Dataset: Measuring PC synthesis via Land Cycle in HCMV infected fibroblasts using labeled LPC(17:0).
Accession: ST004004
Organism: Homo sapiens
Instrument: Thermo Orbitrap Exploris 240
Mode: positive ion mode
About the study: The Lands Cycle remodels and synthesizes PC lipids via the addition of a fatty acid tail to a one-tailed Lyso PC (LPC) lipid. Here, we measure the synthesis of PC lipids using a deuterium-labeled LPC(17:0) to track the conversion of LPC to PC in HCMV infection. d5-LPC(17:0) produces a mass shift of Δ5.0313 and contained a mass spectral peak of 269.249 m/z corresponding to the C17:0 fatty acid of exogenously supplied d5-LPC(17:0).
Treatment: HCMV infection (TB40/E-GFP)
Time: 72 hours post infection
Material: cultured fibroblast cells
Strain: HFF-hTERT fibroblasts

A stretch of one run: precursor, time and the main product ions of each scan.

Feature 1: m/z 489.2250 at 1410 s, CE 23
[(489.2251 m/z, 100) / (418.9980 m/z, 7) / (60.9873 m/z, 7) / (174.9527 m/z, 7)]

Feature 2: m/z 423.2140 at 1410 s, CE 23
[(423.2150 m/z, 100) / (314.8126 m/z, 13) / (406.3663 m/z, 12) / (87.9616 m/z, 12) / (167.2137 m/z, 11) / (291.0247 m/z, 11) / (295.0318 m/z, 11) / (84.1180 m/z, 10) / (183.8607 m/z, 10) / (307.8211 m/z, 10)]

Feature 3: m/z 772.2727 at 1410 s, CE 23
[(184.0735 m/z, 100) / (401.1757 m/z, 88) / (364.8283 m/z, 86) / (295.1063 m/z, 86) / (409.8169 m/z, 85) / (456.8857 m/z, 85) / (568.4869 m/z, 84) / (258.0186 m/z, 79)]

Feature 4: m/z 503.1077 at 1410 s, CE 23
[(299.0616 m/z, 100) / (415.0365 m/z, 91) / (149.0446 m/z, 50) / (281.0510 m/z, 44) / (122.1383 m/z, 36) / (359.0294 m/z, 35) / (397.1273 m/z, 32) / (60.0050 m/z, 29)]

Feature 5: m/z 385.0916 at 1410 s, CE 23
[(385.0918 m/z, 100) / (257.8455 m/z, 16) / (148.9546 m/z, 13) / (108.9025 m/z, 12)]

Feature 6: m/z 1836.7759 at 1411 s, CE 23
[(778.5941 m/z, 100) / (236.0201 m/z, 93) / (1017.1117 m/z, 92) / (924.6010 m/z, 89)]

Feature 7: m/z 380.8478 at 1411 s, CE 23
[(312.8604 m/z, 100) / (105.8949 m/z, 42) / (295.1214 m/z, 37) / (75.0052 m/z, 36) / (74.0104 m/z, 35) / (52.9713 m/z, 34) / (84.0389 m/z, 34) / (352.7501 m/z, 34) / (64.9744 m/z, 32)]

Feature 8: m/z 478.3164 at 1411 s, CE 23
[(400.1968 m/z, 100) / (149.8222 m/z, 96) / (236.2273 m/z, 95) / (223.9429 m/z, 90) / (234.0490 m/z, 84)]

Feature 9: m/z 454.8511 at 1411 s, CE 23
[(84.3252 m/z, 100) / (50.6886 m/z, 95) / (62.6595 m/z, 95) / (190.3687 m/z, 92) / (79.9952 m/z, 90) / (56.3763 m/z, 88) / (72.8174 m/z, 86) / (53.7420 m/z, 84) / (438.9061 m/z, 83) / (67.5528 m/z, 81)]

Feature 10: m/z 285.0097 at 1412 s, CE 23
[(211.7776 m/z, 100) / (126.1205 m/z, 91) / (112.9902 m/z, 89) / (187.0718 m/z, 89) / (172.1217 m/z, 81)]

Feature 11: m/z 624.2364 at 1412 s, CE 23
[(480.7326 m/z, 100) / (241.2270 m/z, 93) / (100.0030 m/z, 92) / (140.9623 m/z, 90) / (130.9784 m/z, 89) / (273.0374 m/z, 89) / (383.3455 m/z, 83) / (369.1219 m/z, 83) / (436.0972 m/z, 81) / (105.9425 m/z, 81)]

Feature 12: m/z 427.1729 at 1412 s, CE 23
[(427.1721 m/z, 100) / (190.9386 m/z, 18) / (134.9122 m/z, 17) / (177.2069 m/z, 17) / (297.0626 m/z, 16) / (298.0471 m/z, 16) / (138.1055 m/z, 14)]
